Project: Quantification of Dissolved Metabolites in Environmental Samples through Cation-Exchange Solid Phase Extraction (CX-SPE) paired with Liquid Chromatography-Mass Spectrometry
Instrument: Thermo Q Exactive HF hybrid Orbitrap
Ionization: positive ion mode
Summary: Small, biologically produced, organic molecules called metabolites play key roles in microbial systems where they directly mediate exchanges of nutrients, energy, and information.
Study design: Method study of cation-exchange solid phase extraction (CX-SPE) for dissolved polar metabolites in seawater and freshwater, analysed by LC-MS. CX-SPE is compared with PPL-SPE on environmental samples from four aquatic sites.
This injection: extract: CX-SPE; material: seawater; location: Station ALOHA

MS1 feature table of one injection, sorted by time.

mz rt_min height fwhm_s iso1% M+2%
288.144 4.02 2.0e4 18 - -
233.915 4.02 1.9e4 10 - -
167.154 4.02 1.8e4 8 - -
215.103 4.04 2.8e4 151 - -
245.113 4.04 2.5e4 19 - -
132.056 4.04 1.8e4 9 - -
399.972 4.05 2.6e4 62 - -
114.067 4.05 2.4e4 43 - -
210.185 4.05 2.0e4 6 - -
227.354 4.05 1.9e4 10 - -
329.171 4.05 1.8e4 8 - -
259.165 4.05 1.8e4 12 - -
252.049 4.07 3.1e4 43 - -
421.233 4.07 3.1e4 51 - -
371.327 4.07 2.0e4 6 - -
95.050 4.07 1.9e4 14 - -
283.165 4.07 1.7e4 19 - -
170.045 4.08 5.0e4 13 - -
382.201 4.08 2.3e4 57 - -
232.061 4.08 1.7e4 10 - -
297.181 4.10 3.5e4 19 - -
280.170 4.10 2.8e4 27 - -
161.005 4.10 2.8e4 14 - -
340.123 4.10 2.5e4 18 - -
100.087 4.10 2.2e4 24 - -
163.087 4.10 2.2e4 15 - -
204.124 4.10 2.1e4 7 - -
243.134 4.10 2.1e4 7 - -
149.117 4.10 1.8e4 16 - -
152.034 4.11 2.8e4 7 - -
170.027 4.11 2.7e4 18 - -
110.080 4.11 2.6e4 50 - -
209.129 4.11 1.8e4 24 - -
304.176 4.11 1.7e4 8 - -
106.053 4.13 8.4e4 500 - -
247.166 4.13 2.2e4 11 - -
227.183 4.13 2.0e4 50 - -
240.142 4.13 1.9e4 9 - -
244.154 4.13 1.8e4 19 - -
506.039 4.13 1.8e4 10 - -
